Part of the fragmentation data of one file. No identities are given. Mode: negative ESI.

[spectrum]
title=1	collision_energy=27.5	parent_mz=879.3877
m/z, I
108.022, 7
123.045, 8
150.032, 8
152.011, 16
165.056, 60
167.035, 100
195.066, 26
315.087, 10
363.109, 4
525.161, 100
525.239, 4

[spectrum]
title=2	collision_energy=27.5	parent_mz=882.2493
m/z, I
76.022, 3
118.033, 100
119.050, 61
151.040, 3
162.023, 81
163.040, 10
165.056, 25
180.791, 3
182.022, 3
195.066, 5
197.045, 27
262.006, 3
282.079, 13
326.070, 23
472.250, 4
555.171, 28

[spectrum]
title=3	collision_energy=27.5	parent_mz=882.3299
m/z, I
119.050, 17
135.045, 100
161.024, 7
163.040, 8
291.172, 12
308.198, 7
334.177, 49
367.102, 4
470.230, 96

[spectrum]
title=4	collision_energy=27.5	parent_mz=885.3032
m/z, I
71.014, 3
121.066, 45
147.045, 6
153.092, 11
165.055, 100
203.082, 4
205.123, 3
245.093, 5
369.119, 53
427.198, 17

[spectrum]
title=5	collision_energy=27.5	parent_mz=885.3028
m/z, I
121.066, 43
147.045, 7
152.084, 4
153.092, 13
165.055, 100
205.123, 4
369.119, 49
427.197, 17

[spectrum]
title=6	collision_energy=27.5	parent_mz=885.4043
m/z, I
135.045, 6
154.087, 6
239.119, 18
249.124, 100
308.177, 9
336.208, 3
362.188, 48
380.198, 22
406.176, 5
855.395, 4
885.404, 60

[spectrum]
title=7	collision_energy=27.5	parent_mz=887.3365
m/z, I
105.019, 22
119.050, 34
145.029, 27
154.087, 8
163.040, 63
213.139, 4
239.118, 19
245.093, 3
308.177, 18
336.209, 11
362.187, 89
380.198, 73
406.176, 3
424.188, 3
482.248, 6
857.321, 13
887.336, 100

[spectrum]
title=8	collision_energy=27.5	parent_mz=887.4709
m/z, I
148.040, 4
150.056, 7
174.043, 8
175.051, 3
231.077, 13
232.085, 36
233.092, 4
244.082, 7
245.093, 3
285.087, 3
286.096, 9
299.140, 12
324.135, 4
382.177, 10
454.197, 8
617.261, 100
843.439, 4

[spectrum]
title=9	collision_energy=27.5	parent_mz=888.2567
m/z, I
152.011, 9
156.082, 11
167.035, 15
172.076, 29
200.072, 29
202.051, 66
262.072, 100
581.189, 7

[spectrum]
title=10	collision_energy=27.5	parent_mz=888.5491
m/z, I
78.959, 4
96.960, 100
888.551, 15

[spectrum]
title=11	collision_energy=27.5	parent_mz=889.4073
m/z, I
160.089, 4
177.128, 5
189.129, 19
201.129, 9
219.139, 100
377.219, 4

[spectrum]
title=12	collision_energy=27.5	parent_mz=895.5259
m/z, I
67.923, 3
129.067, 4
130.087, 11
200.141, 10
201.125, 5
214.156, 5
224.140, 4
226.118, 4
239.153, 3
257.161, 12
258.145, 5
267.183, 3
285.194, 7
314.183, 6
329.182, 5
355.241, 3
370.251, 3
398.275, 5
427.268, 4
442.267, 5
499.289, 5
895.526, 100

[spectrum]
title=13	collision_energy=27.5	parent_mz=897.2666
m/z, I
108.021, 4
123.045, 10
150.032, 10
152.011, 25
165.055, 64
167.035, 100
179.035, 4
195.066, 27
209.045, 25
315.087, 8
363.109, 4
525.161, 97
555.167, 4

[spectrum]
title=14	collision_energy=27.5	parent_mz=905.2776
m/z, I
87.009, 12
99.009, 4
112.988, 3
142.998, 4
153.056, 3
174.017, 4
193.087, 12
194.058, 4
209.082, 17
221.081, 7
249.077, 8
262.048, 4
265.072, 10
276.064, 3
277.072, 33
337.093, 11
563.162, 100

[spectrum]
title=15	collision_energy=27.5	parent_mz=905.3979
m/z, I
74.025, 3
116.050, 3
141.058, 5
185.048, 3
186.056, 6
201.104, 3
203.083, 3
325.177, 4
326.187, 9
357.170, 3
372.193, 5
474.227, 3
486.228, 8
501.251, 100

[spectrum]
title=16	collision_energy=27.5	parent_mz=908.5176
m/z, I
99.926, 4
116.928, 100
908.520, 6

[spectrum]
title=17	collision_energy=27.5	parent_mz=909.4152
m/z, I
112.089, 4
135.045, 25
136.077, 6
234.111, 4
239.119, 8
251.140, 93
276.135, 100
293.162, 49
360.171, 26
362.187, 81
373.154, 6
380.200, 7
612.320, 4
630.741, 4
637.313, 8
654.343, 5
716.341, 6
835.420, 7
875.393, 4
879.402, 77
883.862, 4
909.416, 72

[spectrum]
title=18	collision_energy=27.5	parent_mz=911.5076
m/z, I
118.066, 7
147.045, 14
164.072, 37
219.151, 10
464.256, 100

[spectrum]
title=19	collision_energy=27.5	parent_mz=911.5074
m/z, I
91.055, 3
118.066, 9
147.045, 15
164.072, 36
219.150, 11
464.255, 100

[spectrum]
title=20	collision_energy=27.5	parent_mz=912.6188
m/z, I
121.029, 100
225.161, 7
790.583, 40
912.616, 30

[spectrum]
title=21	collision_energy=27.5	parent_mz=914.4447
m/z, I
118.066, 10
189.128, 21
201.128, 11
219.139, 100
423.204, 4
446.244, 22
870.453, 20

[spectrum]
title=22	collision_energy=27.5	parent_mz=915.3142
m/z, I
71.014, 4
73.029, 5
101.024, 5
119.050, 100
163.040, 43
367.103, 40
399.202, 4
459.224, 21

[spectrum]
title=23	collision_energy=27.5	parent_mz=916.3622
m/z, I
148.040, 14
161.048, 27
175.051, 26
200.071, 3
202.087, 6
203.046, 14
216.067, 8
232.085, 10
233.093, 27
244.098, 68
245.093, 5
262.072, 6
286.096, 5
287.104, 6
305.113, 5
370.177, 4
486.189, 24
623.270, 14
653.283, 100

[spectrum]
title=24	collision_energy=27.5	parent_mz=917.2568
m/z, I
87.008, 4
105.019, 9
119.050, 19
135.045, 9
145.029, 6
161.024, 12
163.040, 100
179.035, 27
341.089, 9
413.109, 56
503.140, 27

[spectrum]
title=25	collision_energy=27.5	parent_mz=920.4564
m/z, I
147.045, 5
164.071, 4
203.119, 10
245.105, 4
314.187, 5
413.218, 4
447.217, 23
462.178, 5
462.240, 100
643.566, 4
876.483, 29
906.767, 3

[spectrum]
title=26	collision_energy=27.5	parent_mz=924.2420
m/z, I
160.016, 58
161.025, 5
175.040, 100
193.050, 13
246.927, 3
450.100, 4
861.248, 66

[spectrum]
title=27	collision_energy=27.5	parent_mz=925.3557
m/z, I
71.014, 3
89.024, 4
119.050, 100
163.040, 55
325.093, 62

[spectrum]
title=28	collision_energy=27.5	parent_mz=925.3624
m/z, I
148.040, 8
150.056, 8
161.048, 26
175.051, 35
202.088, 8
203.046, 14
216.065, 4
232.085, 9
233.093, 33
244.098, 52
245.093, 4
287.103, 7
468.174, 24
605.262, 20
635.272, 100

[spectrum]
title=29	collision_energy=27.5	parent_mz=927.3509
m/z, I
89.024, 5
119.050, 100
163.040, 81
275.151, 7
325.093, 73

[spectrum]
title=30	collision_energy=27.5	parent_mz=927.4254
m/z, I
135.045, 20
154.087, 9
180.067, 3
239.119, 10
251.140, 94
262.071, 4
276.135, 100
293.162, 34
346.156, 3
360.172, 28
361.180, 4
362.187, 73
373.155, 9
380.200, 4
489.252, 4
531.272, 3
612.318, 11
637.312, 7
654.343, 4
853.427, 12
897.414, 76
927.426, 92

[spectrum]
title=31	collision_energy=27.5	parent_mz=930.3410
m/z, I
96.960, 4
148.040, 8
150.056, 3
161.048, 22
175.051, 29
202.052, 4
202.087, 4
232.086, 4
233.093, 32
244.098, 63
245.094, 8
262.073, 8
286.097, 5
287.106, 5
305.115, 5
500.170, 22
637.252, 20
667.263, 100

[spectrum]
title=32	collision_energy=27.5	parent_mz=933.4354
m/z, I
82.041, 5
141.092, 14
164.048, 6
179.071, 7
208.038, 27
223.061, 100
337.225, 20
433.151, 21
595.204, 36

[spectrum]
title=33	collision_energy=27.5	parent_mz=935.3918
m/z, I
160.089, 4
177.128, 6
189.128, 24
201.128, 9
204.117, 4
219.139, 100
423.204, 4

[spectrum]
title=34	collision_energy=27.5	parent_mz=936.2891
m/z, I
115.004, 3
135.045, 17
161.024, 74
161.045, 3
179.035, 49
179.056, 18
243.066, 23
341.088, 100
683.189, 12

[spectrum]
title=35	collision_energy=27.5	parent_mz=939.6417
m/z, I
68.910, 1
225.160, 1
244.098, 2
269.044, 2
289.151, 1
498.815, 1
525.906, 1
735.740, 1
939.642, 100

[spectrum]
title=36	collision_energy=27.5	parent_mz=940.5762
m/z, I
156.082, 9
172.077, 22
200.072, 21
202.051, 48
218.082, 4
262.072, 100

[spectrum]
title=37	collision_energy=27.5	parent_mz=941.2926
m/z, I
107.050, 8
133.066, 5
149.061, 19
177.055, 27
179.035, 48
195.066, 5
239.056, 100
701.191, 4

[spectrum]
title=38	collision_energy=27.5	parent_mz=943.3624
m/z, I
119.050, 36
136.077, 3
163.040, 21
193.050, 9
213.104, 5
239.119, 15
319.145, 26
336.210, 4
345.161, 9
362.188, 100
380.201, 3
406.175, 21
732.282, 4
780.300, 13
867.051, 3
913.350, 5
943.360, 70

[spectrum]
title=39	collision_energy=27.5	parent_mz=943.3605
m/z, I
119.050, 32
136.077, 4
163.040, 20
165.055, 4
213.103, 5
239.119, 12
317.129, 6
319.145, 25
336.207, 7
345.162, 6
362.187, 100
363.170, 4
380.198, 4
406.177, 20
780.299, 8
913.354, 5
943.361, 62

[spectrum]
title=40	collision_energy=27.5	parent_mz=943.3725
m/z, I
148.041, 8
161.048, 23
175.051, 23
203.047, 7
215.082, 4
232.085, 6
233.093, 18
241.097, 3
244.098, 54
245.093, 6
287.104, 3
305.114, 3
442.200, 4
486.189, 18
623.271, 14
653.284, 100

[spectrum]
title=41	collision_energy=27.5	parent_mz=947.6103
m/z, I
196.038, 5
255.233, 100
452.279, 50

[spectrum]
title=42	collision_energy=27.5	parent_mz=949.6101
m/z, I
70.904, 8
74.074, 9
88.936, 8
101.025, 9
195.139, 12
255.233, 60
277.218, 14
295.229, 100
364.695, 9
397.136, 44
653.372, 41
946.475, 9

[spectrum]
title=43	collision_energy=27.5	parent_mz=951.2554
m/z, I
119.050, 17
149.024, 21
153.056, 16
163.040, 9
193.014, 4
225.059, 8
266.058, 8
267.066, 28
268.070, 14
269.082, 100
355.067, 7
431.134, 19
473.110, 7
474.113, 6
475.126, 20

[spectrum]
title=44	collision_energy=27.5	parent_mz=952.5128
m/z, I
133.053, 6
331.177, 6
576.341, 100

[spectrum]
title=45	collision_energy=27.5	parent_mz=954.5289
m/z, I
133.053, 3
333.192, 11
368.197, 3
517.267, 5
576.250, 3
576.341, 100

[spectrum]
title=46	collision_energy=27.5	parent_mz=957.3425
m/z, I
92.080, 7
116.928, 30
135.045, 24
161.024, 47
179.035, 86
195.010, 7
239.898, 7
241.099, 8
266.068, 8
268.084, 12
286.096, 11
341.088, 28
404.160, 7
406.174, 10
596.011, 7
790.247, 13
927.333, 28
957.347, 100

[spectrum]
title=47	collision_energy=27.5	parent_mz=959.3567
m/z, I
135.045, 26
161.024, 100
161.045, 4
179.035, 63
179.056, 3
239.118, 12
341.087, 46
362.188, 31
380.196, 18
959.355, 69

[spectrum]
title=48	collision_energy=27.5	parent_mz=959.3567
m/z, I
135.045, 25
136.076, 3
161.024, 100
179.035, 74
239.119, 16
308.178, 7
341.088, 45
362.187, 32
380.198, 19
929.345, 3
959.355, 67

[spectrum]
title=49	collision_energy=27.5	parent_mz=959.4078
m/z, I
119.050, 3
146.061, 4
163.040, 4
180.067, 28
189.067, 3
226.087, 5
243.114, 15
327.135, 4
329.166, 12
554.230, 100
613.303, 3

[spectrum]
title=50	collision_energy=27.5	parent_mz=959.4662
m/z, I
74.024, 3
186.056, 5
203.084, 4
326.189, 9
357.170, 3
413.218, 21
486.226, 9
501.251, 100
915.478, 31

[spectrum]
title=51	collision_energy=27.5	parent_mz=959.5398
m/z, I
118.066, 9
134.061, 4
147.045, 3
187.124, 21
200.108, 5
223.145, 4
245.105, 5
247.145, 12
342.145, 9
358.213, 4
432.229, 100
526.303, 38

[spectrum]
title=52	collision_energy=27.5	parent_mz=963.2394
m/z, I
85.029, 11
205.036, 8
223.046, 14
353.067, 56
369.082, 9
377.145, 4
383.078, 34
473.108, 9
593.152, 100

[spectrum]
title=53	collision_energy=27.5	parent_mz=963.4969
m/z, I
119.050, 9
130.087, 3
155.083, 14
163.040, 10
180.067, 67
223.144, 20
241.156, 12
275.213, 46
319.203, 23
500.277, 100
559.348, 6

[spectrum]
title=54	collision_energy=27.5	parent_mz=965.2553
m/z, I
107.050, 4
149.060, 10
177.055, 10
179.035, 26
239.056, 44
296.069, 8
353.065, 14
383.077, 14
473.110, 5
515.119, 27
545.130, 21
725.194, 100

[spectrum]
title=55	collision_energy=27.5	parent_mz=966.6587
m/z, I
74.075, 1
128.138, 1
177.157, 1
193.995, 1
225.161, 2
272.984, 1
538.015, 1
592.277, 1
612.631, 1
905.676, 2
906.674, 15
966.661, 100

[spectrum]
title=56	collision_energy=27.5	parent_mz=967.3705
m/z, I
97.029, 4
98.037, 3
119.050, 46
163.040, 100
300.147, 21
315.172, 15
325.093, 32
641.272, 36

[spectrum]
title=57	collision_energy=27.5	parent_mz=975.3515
m/z, I
136.077, 12
161.025, 6
161.049, 3
161.072, 4
179.035, 7
215.083, 72
215.117, 4
233.093, 29
241.098, 32
255.113, 33
259.108, 5
267.077, 3
268.086, 4
285.088, 9
286.096, 3
303.098, 14
410.210, 3
442.200, 9
590.274, 23
635.273, 100
808.260, 4
975.351, 45

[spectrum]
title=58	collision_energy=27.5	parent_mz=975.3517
m/z, I
109.029, 6
133.029, 27
135.045, 5
177.019, 8
215.083, 9
241.099, 5
265.098, 5
267.113, 5
291.079, 5
292.085, 7
293.093, 10
311.104, 15
359.140, 8
362.188, 11
406.176, 6
430.178, 14
448.188, 5
496.224, 7
522.203, 7
635.272, 14
887.466, 6
975.351, 100

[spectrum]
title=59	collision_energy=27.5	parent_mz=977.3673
m/z, I
133.029, 3
135.045, 33
154.087, 11
161.024, 75
179.035, 91
180.067, 4
199.088, 4
239.119, 29
308.177, 5
336.208, 4
341.088, 46
362.188, 63
380.198, 30
406.176, 3
947.363, 4
977.367, 100

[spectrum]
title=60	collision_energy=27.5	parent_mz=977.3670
m/z, I
133.029, 4
135.045, 23
154.087, 12
161.024, 100
179.035, 73
179.055, 3
239.119, 30
308.178, 7
336.208, 5
341.088, 40
362.188, 61
380.198, 29
947.356, 4
977.366, 98

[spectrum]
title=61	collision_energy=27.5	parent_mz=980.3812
m/z, I
164.071, 4
227.072, 7
269.082, 100
447.216, 15
462.240, 62
473.144, 9
936.392, 11

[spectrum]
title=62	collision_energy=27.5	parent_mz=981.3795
m/z, I
107.050, 7
133.066, 5
149.061, 17
177.055, 21
179.035, 42
195.066, 5
239.056, 100

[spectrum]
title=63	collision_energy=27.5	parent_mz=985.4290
m/z, I
148.040, 12
150.056, 7
154.051, 3
161.048, 27
175.051, 39
202.088, 6
203.046, 11
216.067, 6
232.085, 11
233.093, 34
244.098, 65
245.092, 7
251.129, 8
286.098, 5
287.104, 8
305.115, 8
370.177, 4
468.177, 29
472.207, 3
605.262, 21
635.273, 100

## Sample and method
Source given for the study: Selaginella moellendorffii
Mass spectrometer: Q Exactive
Study: Reference metabolome of Selaginella moellendorffii, several tissues, redundant spectra removed
